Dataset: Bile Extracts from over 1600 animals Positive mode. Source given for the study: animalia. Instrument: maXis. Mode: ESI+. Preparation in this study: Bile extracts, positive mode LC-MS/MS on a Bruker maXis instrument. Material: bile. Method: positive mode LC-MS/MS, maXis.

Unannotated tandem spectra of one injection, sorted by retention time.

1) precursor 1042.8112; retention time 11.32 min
mz[134.998] = 7
mz[158.959] = 18
mz[226.950] = 100
mz[227.962] = 7
mz[294.929] = 13
mz[359.031] = 7
mz[362.921] = 74
mz[363.929] = 10
mz[370.892] = 7
mz[430.851] = 19
mz[430.913] = 59
mz[472.880] = 7
mz[498.901] = 35
mz[499.895] = 6
mz[566.884] = 31
mz[634.875] = 11
mz[702.859] = 12
mz[842.557] = 7

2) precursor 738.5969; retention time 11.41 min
mz[670.610] = 100
mz[671.613] = 41
mz[672.610] = 11

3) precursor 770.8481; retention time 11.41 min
mz[158.958] = 16
mz[226.905] = 5
mz[226.951] = 100
mz[227.943] = 5
mz[294.925] = 6
mz[362.917] = 12
mz[430.897] = 7
mz[702.603] = 9
mz[702.649] = 6
mz[703.634] = 5
mz[706.622] = 10

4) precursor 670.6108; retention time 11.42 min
mz[652.604] = 1
mz[670.610] = 100

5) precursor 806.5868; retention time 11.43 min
mz[670.614] = 100
mz[671.616] = 46
mz[672.618] = 10

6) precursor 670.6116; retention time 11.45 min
mz[670.300] = 1
mz[670.610] = 100

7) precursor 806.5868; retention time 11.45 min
mz[670.611] = 100
mz[671.613] = 48
mz[672.612] = 12

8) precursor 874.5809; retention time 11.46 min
mz[158.964] = 94
mz[226.950] = 100
mz[227.960] = 5
mz[670.613] = 35
mz[671.552] = 5
mz[671.615] = 15
mz[672.615] = 6

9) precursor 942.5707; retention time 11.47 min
mz[158.964] = 41
mz[226.950] = 100
mz[294.938] = 12
mz[670.614] = 15
mz[671.616] = 10

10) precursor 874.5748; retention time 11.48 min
mz[158.964] = 100
mz[226.951] = 96
mz[670.614] = 41
mz[671.616] = 12

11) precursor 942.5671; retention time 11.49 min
mz[158.963] = 37
mz[226.950] = 100
mz[294.939] = 17
mz[670.608] = 19
mz[671.614] = 11

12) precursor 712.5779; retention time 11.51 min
mz[644.591] = 100
mz[645.596] = 48
mz[646.604] = 18

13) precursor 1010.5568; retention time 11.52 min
mz[158.964] = 28
mz[226.950] = 100
mz[227.953] = 5
mz[294.942] = 9
mz[362.926] = 5
mz[365.130] = 4
mz[670.604] = 15
mz[671.595] = 6

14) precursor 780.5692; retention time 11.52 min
mz[135.000] = 6
mz[644.589] = 100
mz[645.482] = 5
mz[645.594] = 46
mz[646.619] = 10

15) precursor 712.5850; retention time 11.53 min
mz[644.595] = 100
mz[645.597] = 46
mz[646.602] = 12

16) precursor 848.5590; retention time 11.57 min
mz[158.932] = 11
mz[158.963] = 100
mz[159.965] = 4
mz[226.951] = 73
mz[227.955] = 5
mz[240.097] = 5
mz[644.588] = 33
mz[645.588] = 24
mz[646.541] = 5
mz[670.620] = 6

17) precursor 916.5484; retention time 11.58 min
mz[158.963] = 29
mz[226.950] = 100
mz[294.935] = 8
mz[343.371] = 5
mz[644.601] = 14
mz[645.610] = 7

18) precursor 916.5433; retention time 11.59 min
mz[158.963] = 27
mz[226.950] = 100
mz[227.957] = 5
mz[294.935] = 10
mz[644.587] = 14
mz[645.613] = 5

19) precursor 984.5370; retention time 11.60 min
mz[158.964] = 31
mz[223.053] = 4
mz[226.951] = 100
mz[294.939] = 12
mz[299.064] = 4
mz[301.057] = 5
mz[355.071] = 11
mz[362.930] = 7
mz[371.097] = 7
mz[644.593] = 9

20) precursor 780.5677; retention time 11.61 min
mz[644.592] = 100
mz[645.595] = 44
mz[646.597] = 10

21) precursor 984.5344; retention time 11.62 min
mz[158.938] = 9
mz[158.962] = 47
mz[223.063] = 4
mz[226.948] = 100
mz[270.971] = 5
mz[294.929] = 11
mz[299.059] = 10
mz[355.063] = 10
mz[356.070] = 5
mz[357.062] = 7
mz[362.925] = 7
mz[371.104] = 7
mz[644.590] = 6

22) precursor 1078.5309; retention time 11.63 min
mz[158.963] = 9
mz[226.950] = 100
mz[294.935] = 17
mz[362.924] = 22
mz[430.917] = 5

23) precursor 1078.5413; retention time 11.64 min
mz[158.965] = 10
mz[226.950] = 100
mz[294.936] = 14
mz[362.922] = 13
mz[430.903] = 4
mz[670.609] = 7

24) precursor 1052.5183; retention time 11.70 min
mz[158.963] = 22
mz[226.950] = 100
mz[270.927] = 4
mz[270.975] = 7
mz[294.939] = 27
mz[362.916] = 15
mz[430.907] = 6
mz[1049.225] = 5
mz[1050.165] = 4

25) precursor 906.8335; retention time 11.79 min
mz[158.962] = 9
mz[162.047] = 4
mz[216.921] = 5
mz[226.951] = 100
mz[270.974] = 5
mz[294.937] = 9
mz[362.921] = 49
mz[430.914] = 31
mz[431.924] = 4
mz[498.859] = 5
mz[498.899] = 9
mz[566.880] = 6
mz[644.602] = 4
mz[670.608] = 10
mz[671.581] = 4

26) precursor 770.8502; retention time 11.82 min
mz[158.962] = 20
mz[226.951] = 100
mz[227.952] = 7
mz[228.956] = 6
mz[294.941] = 7
mz[362.926] = 13
mz[430.915] = 10
mz[700.652] = 4

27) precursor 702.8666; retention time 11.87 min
mz[158.963] = 30
mz[184.071] = 5
mz[226.950] = 100
mz[227.951] = 4
mz[294.935] = 6
mz[362.926] = 11

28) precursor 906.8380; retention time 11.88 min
mz[158.962] = 5
mz[226.952] = 100
mz[294.942] = 16
mz[362.925] = 28
mz[363.938] = 6
mz[430.914] = 27
mz[498.825] = 4
mz[498.909] = 8
mz[566.876] = 5

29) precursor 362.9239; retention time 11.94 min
mz[158.964] = 100
mz[168.883] = 4
mz[184.938] = 4
mz[226.951] = 20
mz[361.152] = 12

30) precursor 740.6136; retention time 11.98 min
mz[670.617] = 11
mz[671.612] = 9
mz[672.461] = 4
mz[672.625] = 100
mz[673.492] = 4
mz[673.625] = 43
mz[674.611] = 8
mz[674.643] = 13
